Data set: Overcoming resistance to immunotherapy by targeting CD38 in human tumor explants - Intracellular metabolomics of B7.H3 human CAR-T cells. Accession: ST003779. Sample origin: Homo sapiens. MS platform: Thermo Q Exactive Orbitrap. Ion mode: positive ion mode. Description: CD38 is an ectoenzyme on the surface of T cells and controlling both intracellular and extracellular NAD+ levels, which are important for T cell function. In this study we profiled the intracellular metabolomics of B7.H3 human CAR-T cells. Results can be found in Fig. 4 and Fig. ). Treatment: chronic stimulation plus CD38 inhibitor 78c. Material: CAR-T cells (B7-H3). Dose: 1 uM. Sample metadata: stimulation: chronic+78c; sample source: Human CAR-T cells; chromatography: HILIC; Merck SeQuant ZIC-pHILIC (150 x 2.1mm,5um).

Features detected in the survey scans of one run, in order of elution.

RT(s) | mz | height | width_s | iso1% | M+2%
105 | 78.173 | 3.8e5 | 21 | - | -
105 | 799.604 | 3.1e5 | 13 | - | -
105 | 554.289 | 3.1e5 | 14 | - | -
105 | 383.332 | 2.9e5 | 16 | - | -
105 | 385.347 | 2.7e5 | 9 | - | -
106 | 135.081 | 1.8e6 | 20 | - | -
106 | 352.161 | 1.6e6 | 13 | 14 | -
106 | 458.235 | 8.8e5 | 18 | 32 | -
106 | 441.208 | 8.5e5 | 18 | - | -
106 | 530.289 | 8.0e5 | 17 | - | -
106 | 367.246 | 7.3e5 | 15 | - | -
106 | 295.118 | 6.2e5 | 17 | - | -
106 | 275.113 | 4.9e5 | 13 | - | -
106 | 395.277 | 3.6e5 | 8 | - | -
106 | 343.188 | 3.6e5 | 13 | - | -
106 | 672.410 | 3.3e5 | 13 | - | -
106 | 694.423 | 3.1e5 | 18 | - | -
106 | 812.674 | 3.0e5 | 22 | - | -
106 | 521.514 | 2.7e5 | 13 | - | -
106 | 133.065 | 2.6e5 | 10 | - | -
107 | 126.103 | 2.0e6 | 5 | - | -
107 | 163.098 | 2.0e6 | 5 | - | -
107 | 179.093 | 2.0e6 | 7 | - | -
107 | 155.093 | 1.9e6 | 9 | - | -
107 | 193.109 | 1.9e6 | 7 | - | -
107 | 167.093 | 1.9e6 | 8 | - | -
107 | 97.076 | 1.9e6 | 5 | - | -
107 | 126.066 | 1.9e6 | 5 | - | -
107 | 113.071 | 1.8e6 | 6 | - | -
107 | 128.082 | 1.8e6 | 6 | - | -
107 | 152.082 | 1.8e6 | 6 | - | -
107 | 111.092 | 1.7e6 | 5 | - | -
107 | 127.087 | 1.6e6 | 5 | - | -
107 | 139.098 | 1.6e6 | 9 | - | -
107 | 181.109 | 1.6e6 | 8 | - | -
107 | 169.109 | 1.5e6 | 7 | - | -
107 | 138.103 | 1.4e6 | 5 | - | -
107 | 138.067 | 1.4e6 | 5 | - | -
107 | 149.082 | 1.4e6 | 6 | - | -
107 | 115.087 | 1.4e6 | 9 | - | -
107 | 165.114 | 1.3e6 | 5 | - | -
107 | 220.120 | 1.3e6 | 7 | - | -
107 | 142.098 | 1.3e6 | 9 | - | -
107 | 487.282 | 1.2e6 | 6 | - | -
107 | 473.265 | 1.2e6 | 16 | 27 | -
107 | 165.077 | 1.1e6 | 12 | - | -
107 | 178.109 | 1.1e6 | 8 | - | -
107 | 360.181 | 1.0e6 | 12 | - | -
107 | 177.114 | 9.7e5 | 8 | - | -
107 | 87.055 | 6.6e5 | 17 | - | -
107 | 448.329 | 6.5e5 | 6 | - | -
107 | 172.072 | 3.8e5 | 7 | - | -
107 | 125.108 | 3.5e5 | 8 | - | -
107 | 461.349 | 3.3e5 | 15 | - | -
107 | 313.238 | 3.2e5 | 15 | - | -
108 | 105.034 | 9.7e5 | 20 | - | -
108 | 329.005 | 9.2e5 | 13 | - | -
108 | 596.364 | 5.1e5 | 13 | - | -
108 | 295.227 | 3.1e5 | 20 | - | -
109 | 536.213 | 1.5e6 | 16 | - | -
109 | 572.336 | 1.4e6 | 17 | - | -
109 | 299.162 | 7.4e5 | 9 | - | -
109 | 327.008 | 7.2e5 | 14 | - | -
109 | 305.175 | 7.2e5 | 15 | - | -
109 | 544.341 | 6.7e5 | 18 | - | -
109 | 388.197 | 5.5e5 | 17 | - | -
109 | 404.219 | 5.0e5 | 14 | - | -
109 | 384.296 | 4.9e5 | 12 | - | -
109 | 171.138 | 4.9e5 | 12 | - | -
109 | 335.220 | 4.0e5 | 23 | - | -
109 | 524.337 | 3.7e5 | 17 | - | -
109 | 299.222 | 3.6e5 | 8 | - | -
109 | 519.186 | 3.3e5 | 17 | - | -
109 | 277.129 | 3.0e5 | 8 | - | -
109 | 297.242 | 2.9e5 | 6 | - | -
109 | 409.179 | 2.8e5 | 8 | - | -
109 | 442.212 | 2.7e5 | 8 | - | -
109 | 628.885 | 2.7e5 | 12 | - | -
109 | 434.276 | 2.7e5 | 12 | - | -
109 | 199.133 | 2.6e5 | 8 | - | -
109 | 568.341 | 2.5e5 | 8 | - | -
109 | 531.293 | 2.5e5 | 7 | - | -
109 | 329.269 | 2.2e5 | 9 | - | -
110 | 453.168 | 5.6e5 | 17 | - | -
110 | 276.196 | 5.3e5 | 20 | - | -
110 | 288.290 | 4.1e5 | 20 | - | -
110 | 364.197 | 4.0e5 | 6 | - | -
110 | 279.181 | 2.6e5 | 7 | - | -
112 | 162.076 | 2.1e6 | 9 | - | -
112 | 345.275 | 1.6e6 | 12 | 19 | -
112 | 316.212 | 1.3e6 | 12 | - | -
112 | 522.321 | 7.0e5 | 16 | - | -
112 | 518.276 | 6.1e5 | 17 | - | -
112 | 147.040 | 4.1e5 | 8 | - | -
112 | 225.149 | 4.1e5 | 15 | - | -
112 | 193.159 | 4.0e5 | 25 | - | -
112 | 105.111 | 3.9e5 | 10 | - | -
112 | 290.171 | 3.7e5 | 7 | - | -
112 | 101.060 | 3.6e5 | 7 | - | -
112 | 285.206 | 3.6e5 | 6 | - | -
